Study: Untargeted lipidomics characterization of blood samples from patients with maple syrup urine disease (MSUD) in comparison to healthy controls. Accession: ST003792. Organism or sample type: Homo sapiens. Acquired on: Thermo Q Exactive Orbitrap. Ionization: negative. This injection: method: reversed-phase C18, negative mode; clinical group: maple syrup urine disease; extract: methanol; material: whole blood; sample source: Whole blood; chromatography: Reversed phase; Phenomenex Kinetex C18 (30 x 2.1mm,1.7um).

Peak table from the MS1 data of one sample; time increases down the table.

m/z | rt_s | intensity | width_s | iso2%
299.006 | 112 | 1.1e4 | 46 | -
415.270 | 112 | 1.1e4 | 10 | -
201.021 | 112 | 1.0e4 | 4 | -
467.195 | 112 | 9.7e3 | 4 | -
283.192 | 112 | 8.0e3 | 2 | -
154.061 | 112 | 7.1e3 | 7 | -
424.247 | 112 | 8.1e4 | 3 | -
498.262 | 112 | 7.0e4 | 3 | -
611.037 | 112 | 4.7e4 | 3 | -
576.331 | 112 | 3.9e4 | 5 | -
441.358 | 112 | 2.3e4 | 3 | -
367.216 | 112 | 2.1e4 | 5 | -
342.265 | 112 | 2.1e4 | 2 | -
410.162 | 112 | 2.0e4 | 6 | -
365.270 | 112 | 1.6e4 | 3 | -
604.364 | 112 | 1.2e4 | 2 | -
214.153 | 112 | 1.0e4 | 45 | -
141.927 | 112 | 7.4e3 | 5 | -
299.259 | 113 | 1.3e5 | 12 | -
407.187 | 113 | 4.9e4 | 7 | -
250.145 | 113 | 4.8e4 | 3 | -
621.305 | 113 | 3.6e4 | 3 | -
147.790 | 113 | 3.0e4 | 7 | -
572.337 | 113 | 1.6e4 | 2 | -
373.275 | 113 | 1.5e4 | 2 | -
411.312 | 113 | 9.8e3 | 2 | -
205.123 | 113 | 8.5e3 | 13 | -
267.197 | 113 | 7.7e3 | 7 | -
213.185 | 113 | 1.5e5 | 86 | -
160.934 | 113 | 1.4e5 | 64 | -
483.369 | 113 | 3.5e4 | 9 | -
474.263 | 113 | 3.0e4 | 5 | -
537.416 | 113 | 2.5e4 | 3 | -
316.890 | 113 | 1.4e4 | 25 | -
347.259 | 114 | 7.5e4 | 4 | -
159.938 | 114 | 4.9e4 | 67 | -
200.858 | 114 | 2.2e4 | 48 | -
483.252 | 114 | 1.0e4 | 3 | -
253.144 | 114 | 7.9e3 | 7 | -
282.244 | 114 | 7.7e3 | 5 | -
415.263 | 115 | 6.3e4 | 2 | -
305.216 | 115 | 3.0e4 | 8 | -
624.316 | 115 | 2.7e4 | 3 | -
566.310 | 115 | 2.4e4 | 2 | -
462.261 | 115 | 2.9e4 | 4 | -
734.389 | 115 | 1.4e4 | 3 | -
660.390 | 115 | 1.4e4 | 2 | -
142.943 | 115 | 7.8e3 | 6 | -
137.026 | 115 | 6.7e3 | 8 | -
275.202 | 116 | 8.2e4 | 3 | -
437.327 | 116 | 4.1e4 | 9 | -
713.353 | 116 | 2.5e4 | 3 | -
482.756 | 116 | 8.1e3 | 4 | -
570.341 | 116 | 1.0e5 | 3 | 9
298.247 | 116 | 9.4e4 | 8 | -
146.965 | 116 | 4.6e4 | 68 | -
392.257 | 116 | 4.3e4 | 6 | -
489.359 | 116 | 3.7e4 | 4 | -
701.353 | 116 | 1.6e4 | 2 | -
362.238 | 116 | 1.4e4 | 2 | -
314.216 | 116 | 1.3e4 | 3 | -
239.913 | 116 | 9.4e3 | 35 | -
221.154 | 116 | 7.2e3 | 4 | -
638.331 | 117 | 1.5e5 | 3 | -
403.195 | 117 | 2.3e4 | 8 | -
249.149 | 117 | 9.6e3 | 2 | -
182.118 | 117 | 7.8e3 | 5 | -
219.007 | 117 | 6.8e3 | 3 | -
572.300 | 117 | 8.6e4 | 3 | -
1008.525 | 117 | 1.5e4 | 3 | -
161.913 | 117 | 1.2e4 | 34 | -
289.129 | 117 | 8.4e3 | 10 | -
450.263 | 118 | 1.6e5 | 3 | -
379.253 | 118 | 4.8e4 | 2 | -
485.385 | 118 | 3.2e4 | 3 | -
751.434 | 118 | 2.3e4 | 2 | -
468.273 | 118 | 2.1e4 | 2 | -
469.353 | 118 | 7.9e3 | 4 | -
207.050 | 118 | 6.8e3 | 4 | -
597.305 | 118 | 1.5e5 | 3 | -
337.206 | 118 | 1.0e5 | 4 | -
422.327 | 118 | 3.9e4 | 3 | -
520.349 | 118 | 1.7e4 | 3 | -
459.252 | 118 | 1.7e4 | 5 | -
592.326 | 118 | 1.6e4 | 3 | -
544.266 | 118 | 1.5e4 | 4 | -
580.781 | 118 | 1.1e4 | 8 | -
219.051 | 118 | 9.2e3 | 12 | -
279.217 | 118 | 8.5e3 | 3 | -
330.247 | 119 | 2.7e4 | 2 | -
373.275 | 119 | 2.7e4 | 4 | -
281.240 | 119 | 2.6e4 | 11 | -
438.359 | 119 | 2.5e4 | 3 | -
483.274 | 119 | 1.9e4 | 2 | -
407.265 | 119 | 1.0e4 | 6 | -
251.201 | 119 | 1.8e5 | 5 | -
391.286 | 119 | 6.6e4 | 3 | -
202.987 | 119 | 1.5e4 | 55 | -
307.195 | 120 | 6.4e4 | 4 | -
429.286 | 120 | 5.8e4 | 7 | -
285.244 | 120 | 3.3e4 | 4 | -
480.273 | 120 | 1.5e4 | 2 | -
627.297 | 120 | 9.4e3 | 3 | -
358.242 | 120 | 2.0e5 | 6 | -
540.331 | 120 | 1.8e5 | 3 | -
415.263 | 120 | 1.6e5 | 4 | -
478.295 | 120 | 9.4e4 | 3 | -
517.390 | 120 | 6.4e4 | 3 | -
449.327 | 120 | 2.7e4 | 7 | -
429.204 | 120 | 2.5e4 | 3 | -
408.252 | 120 | 1.9e4 | 4 | -
347.226 | 120 | 1.5e4 | 2 | -
623.036 | 120 | 1.4e4 | 2 | -
652.347 | 120 | 1.2e4 | 4 | -
325.275 | 121 | 6.3e4 | 5 | -
388.253 | 121 | 2.1e4 | 2 | -
373.045 | 121 | 1.6e4 | 7 | -
603.802 | 121 | 1.3e4 | 10 | -
381.232 | 121 | 8.2e4 | 3 | -
528.309 | 121 | 5.3e4 | 3 | -
613.032 | 121 | 5.3e4 | 2 | -
421.203 | 121 | 4.1e4 | 5 | -
159.029 | 121 | 3.7e4 | 118 | -
136.057 | 121 | 3.4e4 | 5 | -
142.924 | 121 | 2.9e4 | 47 | -
588.330 | 121 | 2.8e4 | 3 | -
858.533 | 121 | 2.5e4 | 2 | -
369.301 | 121 | 2.4e4 | 8 | -
646.336 | 121 | 2.1e4 | 2 | -
597.282 | 121 | 2.0e4 | 14 | -
626.794 | 121 | 1.5e4 | 3 | -
424.178 | 121 | 1.4e4 | 4 | -
301.166 | 121 | 1.1e4 | 14 | -
331.176 | 121 | 1.1e4 | 8 | -
553.411 | 121 | 1.0e4 | 3 | -
253.144 | 121 | 9.9e3 | 4 | -
137.023 | 121 | 8.8e3 | 6 | -
345.156 | 121 | 8.7e3 | 5 | -
564.331 | 122 | 1.3e5 | 2 | -
660.350 | 122 | 9.5e4 | 3 | -
239.201 | 122 | 6.5e4 | 8 | -
589.285 | 122 | 5.5e4 | 14 | -
509.288 | 122 | 5.1e4 | 3 | -
509.385 | 122 | 5.0e4 | 7 | -
451.343 | 122 | 3.2e4 | 6 | -
580.326 | 122 | 2.8e4 | 2 | -
593.287 | 122 | 2.3e4 | 6 | -
285.207 | 122 | 1.2e4 | 37 | -
267.197 | 122 | 1.1e4 | 6 | -
139.075 | 122 | 1.0e4 | 47 | -
317.161 | 122 | 9.3e3 | 4 | -
149.008 | 123 | 1.2e5 | 4 | -
438.262 | 123 | 7.4e4 | 3 | -
425.258 | 123 | 5.0e4 | 3 | -
666.363 | 123 | 4.7e4 | 3 | -
925.462 | 123 | 4.5e4 | 3 | -
572.336 | 123 | 3.7e4 | 4 | -
510.284 | 123 | 3.6e4 | 3 | -
166.039 | 123 | 2.7e4 | 4 | -
548.299 | 123 | 2.7e4 | 2 | -
598.792 | 123 | 2.1e4 | 4 | -
669.297 | 123 | 1.9e4 | 5 | -
167.037 | 123 | 1.8e4 | 3 | -
416.310 | 123 | 1.6e4 | 43 | -
606.284 | 123 | 1.6e4 | 5 | -
391.306 | 123 | 1.5e4 | 4 | -
467.338 | 123 | 1.4e4 | 2 | -
611.297 | 123 | 1.1e4 | 7 | -
435.252 | 123 | 1.7e5 | 5 | -
414.302 | 123 | 1.6e5 | 2 | -
618.798 | 123 | 6.1e4 | 3 | -
313.239 | 123 | 5.0e4 | 5 | -
582.796 | 123 | 4.1e4 | 12 | -
417.301 | 123 | 3.0e4 | 5 | -
469.284 | 123 | 2.9e4 | 2 | -
515.374 | 123 | 2.6e4 | 3 | -
1135.625 | 123 | 2.1e4 | 4 | -
485.266 | 123 | 1.8e4 | 4 | -
507.273 | 123 | 1.7e4 | 2 | -
307.264 | 123 | 1.7e4 | 32 | -
221.121 | 123 | 1.4e4 | 33 | -
239.129 | 123 | 1.2e4 | 34 | -
1111.620 | 123 | 1.1e4 | 4 | -
1163.581 | 124 | 3.6e4 | 5 | -
594.797 | 124 | 2.9e4 | 6 | -
558.282 | 124 | 2.9e4 | 5 | -
1109.610 | 124 | 2.2e4 | 2 | -
367.231 | 124 | 1.6e4 | 8 | -
513.310 | 124 | 1.6e4 | 2 | -
536.404 | 124 | 1.4e4 | 9 | -
240.205 | 124 | 1.3e4 | 4 | -
197.081 | 124 | 1.1e4 | 25 | -
417.211 | 124 | 1.4e5 | 6 | -
299.202 | 124 | 3.1e4 | 8 | -
598.289 | 124 | 2.8e4 | 8 | -
1133.612 | 124 | 1.9e4 | 2 | -
523.021 | 124 | 1.5e4 | 2 | -
482.756 | 124 | 1.3e4 | 7 | -
315.145 | 124 | 1.1e4 | 3 | -
653.301 | 124 | 1.0e4 | 2 | -
413.327 | 124 | 9.5e3 | 4 | -
441.279 | 124 | 6.9e4 | 4 | -
566.347 | 124 | 4.7e4 | 3 | -
528.273 | 124 | 3.7e4 | 3 | -
953.493 | 124 | 3.1e4 | 3 | -
356.263 | 124 | 1.8e4 | 2 | -
431.301 | 124 | 1.1e4 | 3 | -
261.098 | 124 | 1.0e4 | 3 | -
664.420 | 125 | 7.3e4 | 2 | -
628.362 | 125 | 7.3e4 | 3 | -
305.249 | 125 | 6.2e4 | 31 | -
328.231 | 125 | 3.9e4 | 2 | -
339.290 | 125 | 3.9e4 | 9 | -
573.141 | 125 | 2.5e4 | 2 | -
255.222 | 125 | 2.5e4 | 11 | -
255.219 | 125 | 2.4e4 | 33 | -
596.334 | 125 | 1.9e4 | 3 | -
394.273 | 125 | 1.8e4 | 6 | -
508.364 | 125 | 1.8e4 | 2 | -
405.301 | 125 | 1.7e4 | 9 | -
680.378 | 125 | 1.2e4 | 2 | -
163.075 | 125 | 1.0e4 | 59 | -
217.071 | 125 | 9.9e3 | 5 | -
205.159 | 126 | 1.9e5 | 4 | -
384.258 | 126 | 8.8e4 | 7 | -
582.292 | 126 | 7.5e4 | 10 | -
414.359 | 126 | 6.8e4 | 3 | -
398.327 | 126 | 6.8e4 | 3 | -
535.400 | 126 | 3.5e4 | 12 | -
540.352 | 126 | 2.4e4 | 3 | -
315.254 | 126 | 2.3e4 | 5 | -
255.247 | 126 | 2.3e4 | 8 | -
289.129 | 126 | 1.1e4 | 7 | -
465.322 | 126 | 1.1e4 | 3 | -
677.192 | 126 | 1.1e4 | 4 | -
270.169 | 126 | 9.6e3 | 3 | -
395.257 | 126 | 1.3e5 | 3 | -
415.322 | 126 | 9.0e4 | 2 | -
309.205 | 126 | 8.2e4 | 3 | -
595.303 | 126 | 8.0e4 | 5 | -
351.221 | 126 | 5.5e4 | 3 | -
453.359 | 126 | 2.9e4 | 6 | -
390.295 | 126 | 2.0e4 | 59 | -
461.327 | 126 | 1.9e4 | 13 | -
557.497 | 126 | 1.4e4 | 2 | -
214.152 | 126 | 1.4e4 | 7 | -
365.032 | 126 | 1.0e4 | 10 | -
142.050 | 126 | 8.8e3 | 4 | -
1093.614 | 127 | 2.0e5 | 4 | 26
393.241 | 127 | 1.2e5 | 3 | -
489.359 | 127 | 7.8e4 | 4 | -
443.317 | 127 | 5.1e4 | 9 | -
464.280 | 127 | 3.3e4 | 6 | -
553.411 | 127 | 2.1e4 | 3 | -
343.213 | 127 | 1.4e4 | 6 | -
561.290 | 127 | 1.3e4 | 5 | -
450.263 | 127 | 9.5e4 | 3 | -
426.302 | 127 | 4.8e4 | 3 | -
359.220 | 127 | 4.7e4 | 3 | -
427.305 | 127 | 2.3e4 | 2 | -
385.261 | 127 | 2.3e4 | 11 | -
213.499 | 127 | 1.5e4 | 3 | -
160.973 | 127 | 1.4e4 | 29 | -
321.210 | 128 | 1.0e5 | 3 | -
511.400 | 128 | 8.2e4 | 4 | -
585.363 | 128 | 6.3e4 | 5 | -
431.316 | 128 | 4.8e4 | 4 | -
568.981 | 128 | 4.5e4 | 2 | -
629.003 | 128 | 4.2e4 | 2 | -
1091.561 | 128 | 4.1e4 | 6 | -
457.365 | 128 | 3.0e4 | 4 | -
1119.633 | 128 | 2.3e4 | 5 | -
434.268 | 128 | 2.1e4 | 4 | -
551.032 | 128 | 1.3e4 | 9 | -
566.283 | 128 | 1.2e4 | 4 | -
372.258 | 128 | 3.9e4 | 6 | -
595.804 | 128 | 3.4e4 | 13 | -
564.368 | 128 | 3.0e4 | 3 | -
167.070 | 128 | 1.6e4 | 19 | -
411.312 | 128 | 1.4e4 | 6 | -
469.390 | 128 | 1.2e4 | 3 | -
556.327 | 129 | 1.1e5 | 3 | -
353.216 | 129 | 7.6e4 | 4 | -
652.324 | 129 | 7.0e4 | 3 | -
145.049 | 129 | 5.3e4 | 11 | -
231.087 | 129 | 5.1e4 | 12 | -
265.217 | 129 | 4.7e4 | 3 | -
584.357 | 129 | 4.2e4 | 3 | -
395.246 | 129 | 3.5e4 | 3 | -
219.087 | 129 | 3.1e4 | 10 | -
444.305 | 129 | 2.0e4 | 5 | -
225.113 | 129 | 1.9e4 | 23 | -
311.259 | 129 | 1.8e4 | 23 | -
172.141 | 129 | 1.6e4 | 26 | -
162.048 | 129 | 1.6e4 | 20 | -
355.286 | 129 | 1.3e4 | 4 | -
530.302 | 129 | 9.9e4 | 3 | -
696.357 | 129 | 8.7e4 | 3 | -
424.343 | 129 | 8.2e4 | 3 | -
157.086 | 129 | 7.7e4 | 130 | -
1075.694 | 129 | 6.3e4 | 2 | -
138.587 | 129 | 5.5e4 | 3 | -
173.044 | 129 | 4.6e4 | 17 | -
301.166 | 129 | 4.3e4 | 3 | -
421.272 | 129 | 4.3e4 | 3 | -
573.289 | 129 | 3.4e4 | 11 | -
183.065 | 129 | 2.8e4 | 17 | -
157.049 | 129 | 2.6e4 | 12 | -
712.336 | 129 | 2.5e4 | 3 | -
187.060 | 129 | 2.4e4 | 17 | -
127.039 | 129 | 2.4e4 | 9 | -
309.280 | 129 | 2.1e4 | 15 | -
315.145 | 129 | 2.0e4 | 6 | -
834.533 | 129 | 2.0e4 | 3 | -
638.329 | 129 | 1.9e4 | 5 | -
247.082 | 129 | 1.8e4 | 5 | -
185.111 | 129 | 1.7e4 | 32 | -
201.020 | 129 | 1.3e4 | 4 | -
225.149 | 129 | 1.3e4 | 57 | -
546.281 | 130 | 1.7e5 | 5 | -
517.390 | 130 | 9.6e4 | 4 | -
1077.580 | 130 | 7.7e4 | 4 | -
143.070 | 130 | 7.0e4 | 117 | -
440.374 | 130 | 5.4e4 | 3 | -
1117.573 | 130 | 3.8e4 | 5 | -
422.267 | 130 | 3.0e4 | 5 | -
358.296 | 130 | 2.2e4 | 4 | -
172.105 | 130 | 2.1e4 | 28 | -
381.247 | 130 | 2.1e4 | 10 | -
431.227 | 130 | 2.0e4 | 6 | -
255.124 | 130 | 1.6e4 | 11 | -
640.347 | 131 | 1.3e5 | 3 | -
947.611 | 131 | 1.1e5 | 3 | -
729.383 | 131 | 1.1e5 | 3 | -
608.321 | 131 | 8.4e4 | 4 | -
1051.566 | 131 | 3.4e4 | 4 | -
594.295 | 131 | 3.3e4 | 13 | -
461.288 | 131 | 2.6e4 | 5 | -
129.091 | 131 | 2.2e4 | 122 | -
289.129 | 131 | 2.0e4 | 7 | -
345.155 | 131 | 1.8e4 | 7 | -
492.378 | 131 | 1.7e4 | 12 | -
147.029 | 131 | 1.7e4 | 53 | -
285.207 | 131 | 1.5e4 | 8 | -
786.492 | 131 | 1.5e4 | 4 | -
331.264 | 131 | 1.4e4 | 19 | -
534.281 | 132 | 1.3e5 | 3 | -
399.268 | 132 | 1.1e5 | 4 | -
1279.996 | 132 | 7.2e4 | 3 | -
652.383 | 132 | 6.2e4 | 4 | -
697.359 | 132 | 5.6e4 | 5 | -
419.317 | 132 | 4.2e4 | 13 | -
155.070 | 132 | 2.4e4 | 20 | -
383.317 | 132 | 2.3e4 | 3 | -
638.368 | 132 | 2.1e4 | 3 | -
287.114 | 132 | 1.9e4 | 18 | -
593.122 | 132 | 1.5e4 | 8 | -
888.561 | 132 | 1.4e4 | 5 | -
169.122 | 132 | 1.2e4 | 6 | -
335.220 | 132 | 2.0e5 | 4 | -
393.301 | 132 | 1.1e5 | 5 | -
670.038 | 132 | 1.0e5 | 2 | -
409.236 | 132 | 6.2e4 | 3 | -
583.513 | 132 | 5.2e4 | 3 | -
276.918 | 132 | 4.9e4 | 3 | -
1075.566 | 132 | 4.5e4 | 8 | -
145.934 | 132 | 3.3e4 | 2 | -
836.425 | 132 | 3.2e4 | 3 | -
236.992 | 132 | 2.7e4 | 110 | -
974.630 | 132 | 2.6e4 | 2 | -
299.223 | 132 | 2.5e4 | 7 | -
1120.593 | 132 | 2.4e4 | 5 | -
538.287 | 132 | 2.3e4 | 5 | -
395.229 | 132 | 2.0e4 | 3 | -
257.139 | 132 | 1.9e4 | 18 | -
150.055 | 132 | 1.4e4 | 6 | -
566.346 | 133 | 1.0e5 | 3 | -
682.394 | 133 | 8.7e4 | 3 | -
662.366 | 133 | 8.6e4 | 3 | -
582.342 | 133 | 8.3e4 | 3 | -
439.343 | 133 | 7.8e4 | 4 | -
634.373 | 133 | 3.1e4 | 3 | -
520.386 | 133 | 3.0e4 | 3 | -
513.416 | 133 | 2.5e4 | 4 | -
722.380 | 133 | 2.2e4 | 2 | -
264.161 | 133 | 1.9e4 | 7 | -
139.075 | 133 | 1.2e4 | 5 | -
463.343 | 133 | 1.7e5 | 3 | -
550.315 | 133 | 1.2e5 | 3 | -
804.400 | 133 | 9.1e4 | 3 | -
1146.711 | 133 | 3.4e4 | 3 | -
472.364 | 133 | 1.6e4 | 3 | -
311.296 | 133 | 1.5e4 | 56 | -
630.378 | 134 | 1.5e5 | 3 | -
307.264 | 134 | 7.3e4 | 3 | -
598.373 | 134 | 5.6e4 | 2 | -
510.380 | 134 | 4.4e4 | 2 | -
202.029 | 134 | 2.2e4 | 3 | -
511.304 | 134 | 2.2e4 | 3 | -
613.395 | 134 | 5.3e4 | 7 | -
